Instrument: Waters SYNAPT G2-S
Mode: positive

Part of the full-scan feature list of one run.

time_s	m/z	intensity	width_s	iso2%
34	113.9637	9.5e4	8	7
34	131.9741	5.6e4	8	4
34	246.8619	3.3e4	10	-
34	139.9879	2.1e4	8	37
34	141.9585	1.9e4	8	-
34	72.9372	1.8e4	8	-
34	116.9719	1.6e4	8	-
34	258.8856	1.3e4	8	-
34	159.9688	1.2e4	8	-
34	264.8722	9.4e3	12	-
34	230.8897	6.5e3	8	-
34	218.8666	6.3e3	8	-
34	97.9689	6.2e3	8	-
34	276.8956	6.0e3	8	-
34	259.8922	5.8e3	15	-
34	118.9671	5.6e3	8	-
34	98.9613	5.6e3	8	-
34	111.9684	4.2e3	8	-
34	363.7897	4.1e3	8	-
34	90.9475	4.0e3	8	-
34	217.8593	2.9e3	8	-
34	129.9787	2.9e3	13	-
34	100.9566	2.8e3	8	-
36	149.9527	3.3e3	8	-
38	150.1123	5.6e3	9	-
38	172.0955	3.1e3	15	-
40	130.1590	2.7e5	9	-
40	365.1044	3.1e4	9	-
40	88.1121	1.8e4	9	-
40	376.1202	1.7e4	9	-
40	203.0521	1.6e4	9	-
40	481.2603	1.1e4	9	-
40	525.2858	1.1e4	9	-
40	457.2466	1.0e4	9	-
40	569.3122	9.6e3	9	-
40	437.2343	9.3e3	9	-
40	393.2083	8.7e3	9	-
40	613.3381	7.5e3	9	-
40	609.3069	7.4e3	9	-
40	657.3640	6.7e3	9	-
40	653.3335	6.6e3	9	-
40	173.0420	6.4e3	11	-
40	701.3880	6.1e3	9	-
40	565.2809	6.0e3	9	-
40	104.1069	5.6e3	9	-
40	697.3590	5.5e3	9	-
40	655.3482	5.0e3	9	-
40	741.3862	5.0e3	9	-
40	699.3724	4.9e3	9	-
40	611.3222	4.5e3	9	-
40	242.2837	4.3e3	9	-
40	521.2555	4.2e3	9	-
40	228.2683	3.7e3	9	-
40	633.3368	3.6e3	9	-
40	139.0504	3.5e3	11	-
40	122.0965	3.4e3	9	-
40	477.2288	3.3e3	9	-
40	677.8634	3.2e3	9	-
40	567.2964	3.0e3	9	-
40	523.2700	3.0e3	9	-
40	589.3096	2.9e3	9	-
40	302.0829	2.9e3	7	-
43	258.1093	2.0e4	9	-
43	244.2630	1.3e4	11	-
43	230.2471	8.0e3	11	-
43	173.0780	7.3e3	13	-
43	377.1909	7.0e3	9	-
43	155.9742	5.1e3	11	-
43	245.0633	5.0e3	11	-
43	154.9663	4.5e3	9	-
43	345.0862	4.3e3	11	-
43	418.1311	4.3e3	9	-
43	318.1175	4.0e3	9	-
43	167.9741	3.7e3	9	-
43	288.2886	3.3e3	9	-
43	144.9820	3.2e3	11	-
45	317.0549	3.3e3	8	-
47	131.9298	1.7e4	14	-
47	290.0860	7.6e3	8	-
47	348.0889	7.4e3	8	-
47	133.9273	7.1e3	14	18
47	172.9561	3.7e3	14	-
49	217.1042	1.4e4	15	-
49	149.9404	1.2e4	14	39
49	349.1822	1.0e4	17	-
49	305.1564	9.3e3	17	-
49	261.1300	9.3e3	15	-
49	157.0834	5.8e3	8	-
49	186.1124	5.2e3	10	-
49	459.2777	3.8e3	8	-
49	503.3031	3.5e3	8	-
49	225.1094	3.3e3	8	-
49	547.3309	3.3e3	8	-
49	415.2522	2.9e3	8	-
49	245.0985	2.9e3	8	-
51	349.1595	5.4e3	8	-
51	114.0912	4.9e3	8	-
51	141.1096	4.5e3	8	-
51	215.1253	4.3e3	8	-
64	130.9665	8.1e3	40	-
66	148.9769	8.4e3	45	-
83	159.9689	4.6e3	337	-
211	193.9296	3.1e3	264	-
226	217.1042	5.8e3	43	-
251	261.1302	4.9e3	21	-
275	305.1559	5.9e3	10	-
296	349.1821	8.7e3	8	-
300	171.0989	3.0e3	25	-
313	215.1249	1.3e4	19	-
315	393.2085	8.1e3	8	-
315	257.1463	3.5e3	232	-
330	437.2337	1.1e4	6	-
330	453.2077	4.3e3	6	-
330	415.2517	3.2e3	6	-
330	432.2793	2.8e3	6	-
344	481.2605	1.0e4	7	-
344	476.3042	3.9e3	7	-
344	497.2342	3.4e3	7	-
360	525.2862	9.9e3	8	-
360	520.3322	3.0e3	8	-
368	569.3120	1.2e4	6	-
368	156.0420	6.7e3	405	-
368	564.3571	4.4e3	6	-
368	585.2849	4.1e3	6	-
368	547.3306	3.2e3	6	-
371	182.1902	1.3e4	8	-
371	239.0885	4.5e3	13	-
371	451.2512	3.0e3	6	-
377	613.3381	9.6e3	6	-
377	608.3831	5.0e3	6	-
377	591.3567	2.8e3	6	-
381	495.2761	5.0e3	6	-
383	229.1405	3.0e4	15	2
383	657.3643	8.4e3	7	-
383	273.1667	7.2e3	13	-
383	673.3386	4.6e3	7	-
383	340.1773	4.2e3	9	-
383	652.4097	3.9e3	7	-
388	701.3906	6.8e3	7	-
388	539.3020	5.9e3	7	-
388	362.1901	4.3e3	7	-
388	696.4351	3.6e3	7	-
392	745.4159	5.0e3	6	-
392	384.2028	4.8e3	6	-
392	740.4615	3.2e3	13	-
392	373.2118	3.2e3	6	-
392	377.1909	2.8e3	14	-
392	761.3922	2.8e3	6	-
394	395.2246	3.2e3	8	-
396	185.1147	5.6e3	8	-
400	450.2417	5.9e3	6	-
400	671.3804	4.3e3	6	-
400	458.2307	3.5e3	8	-
400	428.2602	2.8e3	6	-
402	472.2554	6.5e3	13	-
402	469.7769	4.1e3	13	-
402	480.2430	3.7e3	6	-
404	494.2682	5.3e3	13	-
404	491.7905	4.8e3	7	-
404	516.2813	4.7e3	9	-
404	502.2565	3.4e3	11	-
404	472.2859	3.3e3	7	-
407	538.2947	4.9e3	9	-
407	535.8169	4.6e3	13	-
407	513.8026	3.5e3	7	-
407	546.2837	3.0e3	9	-
409	560.3081	3.5e3	7	-
409	557.8285	3.4e3	13	-
411	161.0957	5.3e3	12	-
413	331.2082	6.3e3	8	-
413	609.3434	2.8e3	10	-
415	233.0779	1.5e4	8	-
415	149.0596	4.1e3	8	-
419	120.0236	5.6e3	270	-
419	140.0682	4.9e3	156	-
423	277.1033	2.9e3	13	-
430	301.0743	3.5e3	155	-
434	167.9934	1.2e4	10	-
434	315.1769	3.2e3	10	-
438	112.9558	2.8e3	85	-
441	291.1559	7.2e3	15	-
441	244.2630	4.9e3	34	-
441	391.2078	4.7e3	23	14
443	233.1535	4.1e3	15	-
445	251.1630	3.3e3	19	-
447	128.9507	1.5e4	79	-
447	130.9664	1.2e4	94	-
447	226.1799	6.1e3	11	-
447	146.9613	5.1e3	95	-
449	353.2286	3.0e4	9	-
449	277.2155	1.5e4	11	-
449	295.2258	1.2e4	9	-
449	385.1660	6.8e3	9	-
449	267.0663	4.7e3	9	-
449	387.1671	4.1e3	8	-
449	268.0627	3.4e3	11	-
451	213.1456	3.4e4	13	-
454	299.1997	1.3e4	10	-
454	303.1946	1.1e4	12	-
454	148.9769	8.0e3	204	-
